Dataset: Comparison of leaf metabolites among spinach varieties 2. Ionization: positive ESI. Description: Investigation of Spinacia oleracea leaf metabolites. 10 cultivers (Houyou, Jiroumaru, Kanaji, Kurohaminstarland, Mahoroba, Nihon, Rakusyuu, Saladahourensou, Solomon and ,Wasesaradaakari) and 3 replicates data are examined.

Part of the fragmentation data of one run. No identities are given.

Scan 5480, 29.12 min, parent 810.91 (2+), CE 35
# m/z (Th) | rel. int. (%)
308.22 | 5
538.37 | 5
555.13 | 4
666.05 | 25
680.04 | 80
681.04 | 8
722.45 | 11
723.11 | 10
727.54 | 7
736.35 | 100
737.06 | 84
787.93 | 13
788.63 | 16
792.82 | 4
793.64 | 9
801.66 | 7
994.60 | 5
1065.47 | 13
1066.46 | 8
1164.50 | 25
1165.60 | 14
1166.64 | 4
1221.67 | 11
1222.57 | 3

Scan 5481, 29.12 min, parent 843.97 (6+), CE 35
# m/z (Th) | rel. int. (%)
602.60 | 8
628.79 | 7
676.54 | 11
685.43 | 29
715.33 | 12
733.12 | 11
734.27 | 9
741.97 | 50
790.82 | 14
814.39 | 96
877.68 | 20
894.59 | 7
895.21 | 96
903.48 | 13
904.13 | 10
923.38 | 20
951.74 | 23
972.63 | 24
973.25 | 10
987.46 | 7
991.42 | 15
992.05 | 47
1015.65 | 7
1053.04 | 8
1072.66 | 9
1085.48 | 100
1123.18 | 9
1193.33 | 22

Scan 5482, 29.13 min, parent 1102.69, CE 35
# m/z (Th) | rel. int. (%)
339.15 | 7
372.39 | 4
391.27 | 5
485.37 | 24
486.31 | 21
487.39 | 5
504.33 | 4
536.35 | 6
598.37 | 4
607.29 | 10
608.35 | 7
632.33 | 5
647.22 | 30
648.34 | 29
665.33 | 100
666.29 | 97
834.49 | 5
875.31 | 4
891.38 | 6
892.50 | 14
893.39 | 6
971.45 | 6
989.46 | 8
1043.56 | 10
1044.48 | 16
1074.53 | 6
1083.54 | 15
1084.64 | 37

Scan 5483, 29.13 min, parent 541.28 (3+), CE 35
# m/z (Th) | rel. int. (%)
491.58 | 14
498.19 | 4
509.84 | 7
525.88 | 5
680.31 | 5
736.79 | 100
737.45 | 8

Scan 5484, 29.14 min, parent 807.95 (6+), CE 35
# m/z (Th) | rel. int. (%)
602.76 | 11
629.05 | 9
676.67 | 11
685.48 | 14
696.56 | 9
718.34 | 7
733.07 | 11
742.07 | 49
759.95 | 100
760.82 | 16
767.56 | 20
788.30 | 14
790.73 | 13
838.30 | 9
840.87 | 38
847.09 | 42
848.08 | 10
869.08 | 9
900.22 | 16
903.67 | 35
904.62 | 9
919.17 | 65
963.18 | 10
987.68 | 17
1012.76 | 93
1013.50 | 65
1120.42 | 13
1121.12 | 17

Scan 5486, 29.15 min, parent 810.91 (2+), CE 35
# m/z (Th) | rel. int. (%)
308.21 | 3
538.21 | 3
555.20 | 3
666.14 | 24
667.07 | 4
671.37 | 5
680.06 | 85
680.93 | 9
722.70 | 22
723.43 | 3
727.93 | 6
736.33 | 100
737.04 | 84
780.43 | 3
788.20 | 28
789.13 | 3
792.88 | 5
793.65 | 13
801.71 | 5
994.48 | 7
995.52 | 4
1065.50 | 13
1066.50 | 8
1164.49 | 31
1165.59 | 14
1166.53 | 4
1221.56 | 13
1222.56 | 10

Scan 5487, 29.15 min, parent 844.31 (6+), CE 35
# m/z (Th) | rel. int. (%)
602.75 | 8
628.80 | 6
676.46 | 6
685.33 | 21
686.05 | 4
696.47 | 5
715.31 | 9
733.08 | 21
741.98 | 48
790.84 | 14
814.43 | 72
815.58 | 5
877.93 | 13
895.19 | 78
903.59 | 13
910.81 | 12
923.36 | 15
951.50 | 9
972.76 | 26
987.38 | 6
991.75 | 60
1015.82 | 7
1029.45 | 8
1072.57 | 13
1085.59 | 100
1123.08 | 4
1123.82 | 5
1193.14 | 16

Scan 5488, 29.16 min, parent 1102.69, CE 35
# m/z (Th) | rel. int. (%)
339.20 | 7
357.02 | 5
372.39 | 3
391.28 | 4
485.28 | 25
486.26 | 18
487.22 | 5
504.32 | 6
514.30 | 4
536.29 | 5
598.31 | 3
607.26 | 12
608.39 | 7
647.29 | 34
648.38 | 21
665.32 | 100
666.33 | 90
891.67 | 8
892.47 | 11
893.37 | 5
970.54 | 5
971.42 | 7
989.61 | 4
1043.64 | 13
1044.59 | 17
1074.38 | 3
1083.67 | 20
1084.56 | 34

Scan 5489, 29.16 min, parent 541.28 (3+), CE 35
# m/z (Th) | rel. int. (%)
491.56 | 17
498.12 | 5
509.96 | 8
526.05 | 4
680.25 | 6
736.80 | 100
737.45 | 15

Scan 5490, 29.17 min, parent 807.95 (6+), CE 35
# m/z (Th) | rel. int. (%)
602.80 | 6
628.91 | 8
658.66 | 6
685.33 | 9
741.75 | 22
742.49 | 17
759.81 | 70
760.49 | 12
767.65 | 7
780.51 | 9
790.39 | 7
791.41 | 6
838.13 | 10
840.77 | 22
841.58 | 5
846.92 | 22
847.81 | 7
868.79 | 7
900.11 | 13
903.61 | 24
919.16 | 59
943.23 | 8
963.71 | 7
980.54 | 7
987.41 | 5
1012.88 | 100
1050.75 | 6
1120.79 | 14

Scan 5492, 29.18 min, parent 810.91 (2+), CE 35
# m/z (Th) | rel. int. (%)
666.09 | 13
679.88 | 33
680.53 | 21
722.61 | 11
727.67 | 3
736.60 | 100
737.48 | 9
788.09 | 18
793.31 | 7
794.10 | 3
801.69 | 5
994.52 | 4
1065.48 | 9
1066.49 | 4
1164.57 | 16
1165.58 | 9
1221.53 | 7
1222.59 | 5

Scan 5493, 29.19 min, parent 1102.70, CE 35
# m/z (Th) | rel. int. (%)
339.36 | 5
372.35 | 6
391.32 | 5
485.32 | 23
486.26 | 23
487.34 | 6
504.13 | 4
514.35 | 4
607.51 | 13
608.42 | 5
647.30 | 34
648.35 | 25
665.30 | 94
666.30 | 100
745.41 | 6
834.47 | 4
860.40 | 5
874.89 | 4
891.54 | 9
892.53 | 9
893.44 | 8
971.46 | 6
989.51 | 6
1043.46 | 9
1044.54 | 27
1074.30 | 4
1083.48 | 14
1084.53 | 43

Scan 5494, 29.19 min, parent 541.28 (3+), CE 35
# m/z (Th) | rel. int. (%)
491.60 | 15
509.92 | 8
525.85 | 5
680.39 | 6
736.84 | 100
737.46 | 6

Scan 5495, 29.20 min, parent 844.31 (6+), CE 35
# m/z (Th) | rel. int. (%)
628.94 | 11
676.53 | 9
685.41 | 15
715.26 | 5
732.86 | 18
741.78 | 39
742.54 | 21
790.70 | 9
814.40 | 66
815.33 | 8
877.71 | 13
895.22 | 100
896.09 | 9
897.38 | 5
903.47 | 19
910.82 | 10
923.48 | 16
951.52 | 12
952.16 | 5
972.56 | 15
987.60 | 10
991.69 | 49
1015.70 | 7
1072.36 | 6
1085.55 | 81
1123.05 | 7
1193.24 | 13
1482.82 | 6

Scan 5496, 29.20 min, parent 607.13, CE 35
# m/z (Th) | rel. int. (%)
359.21 | 100
395.28 | 11

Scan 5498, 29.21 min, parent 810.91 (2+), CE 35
# m/z (Th) | rel. int. (%)
665.79 | 5
666.43 | 8
680.11 | 59
722.50 | 10
723.24 | 6
727.77 | 4
736.58 | 100
737.53 | 13
788.08 | 21
788.98 | 5
793.20 | 12
794.15 | 3
994.52 | 4
1065.55 | 9
1066.50 | 4
1164.57 | 15
1165.56 | 10
1221.59 | 9
1222.66 | 5

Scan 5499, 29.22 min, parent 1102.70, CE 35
# m/z (Th) | rel. int. (%)
339.30 | 8
356.89 | 4
485.53 | 20
486.41 | 17
487.31 | 4
537.31 | 4
607.32 | 12
608.47 | 14
620.15 | 4
647.35 | 17
648.34 | 21
664.72 | 5
665.36 | 79
666.37 | 100
835.41 | 6
859.28 | 4
874.64 | 4
875.37 | 4
891.34 | 4
892.32 | 8
893.39 | 12
971.54 | 6
989.56 | 5
1043.36 | 7
1044.47 | 28
1074.65 | 5
1083.49 | 5
1084.65 | 55

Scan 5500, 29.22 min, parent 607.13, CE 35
# m/z (Th) | rel. int. (%)
359.15 | 100
395.27 | 12

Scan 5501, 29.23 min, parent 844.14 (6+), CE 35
# m/z (Th) | rel. int. (%)
628.84 | 8
676.43 | 5
685.29 | 12
715.18 | 8
729.77 | 6
733.02 | 18
741.96 | 68
784.94 | 4
790.43 | 7
814.26 | 73
814.94 | 15
877.72 | 16
895.18 | 82
903.64 | 15
910.76 | 12
923.51 | 11
951.55 | 8
972.76 | 19
987.50 | 5
991.76 | 49
1015.58 | 6
1029.40 | 5
1072.47 | 13
1085.50 | 100
1086.51 | 6
1123.25 | 8
1193.11 | 12
1482.80 | 7

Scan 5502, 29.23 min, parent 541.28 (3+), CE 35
# m/z (Th) | rel. int. (%)
491.56 | 8
509.93 | 8
526.03 | 5
680.39 | 3
736.93 | 100

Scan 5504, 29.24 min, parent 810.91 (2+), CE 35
# m/z (Th) | rel. int. (%)
665.81 | 8
666.48 | 7
680.14 | 57
680.99 | 4
722.57 | 15
727.71 | 5
736.60 | 100
737.47 | 10
788.13 | 18
793.58 | 7
801.66 | 4
994.44 | 4
1065.55 | 8
1066.47 | 3
1164.53 | 18
1165.57 | 11
1221.64 | 8
1222.59 | 4

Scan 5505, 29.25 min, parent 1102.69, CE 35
# m/z (Th) | rel. int. (%)
339.27 | 7
485.31 | 15
486.31 | 20
487.33 | 6
504.26 | 6
536.33 | 7
599.46 | 5
607.34 | 13
608.42 | 6
632.30 | 6
633.26 | 4
647.32 | 23
648.35 | 25
665.30 | 92
666.29 | 100
746.28 | 8
834.29 | 5
891.59 | 8
892.44 | 18
893.41 | 7
970.59 | 5
971.61 | 11
989.44 | 5
1043.48 | 10
1044.45 | 25
1073.94 | 4
1083.87 | 17
1084.62 | 42

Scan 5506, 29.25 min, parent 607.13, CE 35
# m/z (Th) | rel. int. (%)
359.15 | 100
395.28 | 13

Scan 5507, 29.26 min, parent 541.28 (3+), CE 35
# m/z (Th) | rel. int. (%)
491.52 | 13
498.04 | 6
509.87 | 10
525.84 | 5
680.22 | 5
736.75 | 100
737.43 | 9

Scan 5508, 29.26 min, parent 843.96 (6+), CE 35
# m/z (Th) | rel. int. (%)
602.81 | 6
628.82 | 6
671.53 | 5
677.31 | 6
685.41 | 14
715.21 | 5
733.08 | 15
742.03 | 56
790.69 | 7
814.45 | 81
877.62 | 15
878.52 | 5
895.22 | 100
903.68 | 18
910.68 | 11
923.39 | 10
951.76 | 14
972.59 | 14
973.29 | 6
987.66 | 7
991.69 | 36
992.43 | 10
1015.63 | 5
1029.49 | 5
1072.50 | 10
1085.55 | 92
1123.19 | 7
1193.24 | 6

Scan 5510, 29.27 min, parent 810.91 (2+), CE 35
# m/z (Th) | rel. int. (%)
308.26 | 4
439.29 | 3
666.01 | 20
667.00 | 4
679.83 | 48
680.53 | 39
722.60 | 20
723.45 | 3
727.63 | 12
736.33 | 100
737.01 | 80
788.14 | 26
789.05 | 3
792.79 | 6
793.71 | 11
801.79 | 8
994.51 | 5
995.54 | 3
1065.54 | 13
1066.59 | 5
1164.53 | 28
1165.50 | 13
1166.73 | 3
1221.54 | 14
1222.48 | 7

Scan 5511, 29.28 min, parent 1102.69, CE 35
# m/z (Th) | rel. int. (%)
339.29 | 10
485.34 | 23
486.31 | 16
487.17 | 4
536.20 | 3
598.35 | 5
607.23 | 9
608.41 | 6
647.37 | 26
648.35 | 20
665.29 | 100
666.31 | 67
745.48 | 3
746.42 | 4
834.46 | 4
875.46 | 3
891.49 | 8
892.43 | 12
893.42 | 6
970.56 | 5
971.57 | 6
989.55 | 5
1043.45 | 12
1044.48 | 14
1074.64 | 3
1083.65 | 14
1084.73 | 37

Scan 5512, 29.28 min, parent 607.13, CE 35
# m/z (Th) | rel. int. (%)
359.11 | 100
363.26 | 5
395.23 | 42

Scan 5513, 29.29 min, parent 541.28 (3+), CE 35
# m/z (Th) | rel. int. (%)
491.60 | 11
498.02 | 5
510.02 | 8
525.91 | 5
680.26 | 5
736.76 | 100
737.47 | 13

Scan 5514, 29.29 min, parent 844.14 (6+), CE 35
# m/z (Th) | rel. int. (%)
628.90 | 6
635.16 | 6
676.54 | 9
677.34 | 8
685.41 | 32
715.30 | 10
724.56 | 9
733.01 | 15
741.83 | 42
781.46 | 10
790.76 | 13
814.35 | 100
877.82 | 23
895.12 | 99
903.45 | 22
910.80 | 14
923.61 | 16
951.66 | 12
972.68 | 26
987.61 | 10
991.73 | 41
1072.38 | 11
1085.27 | 78
1085.90 | 31
1122.84 | 6
1160.99 | 6
1193.17 | 12
1482.78 | 7
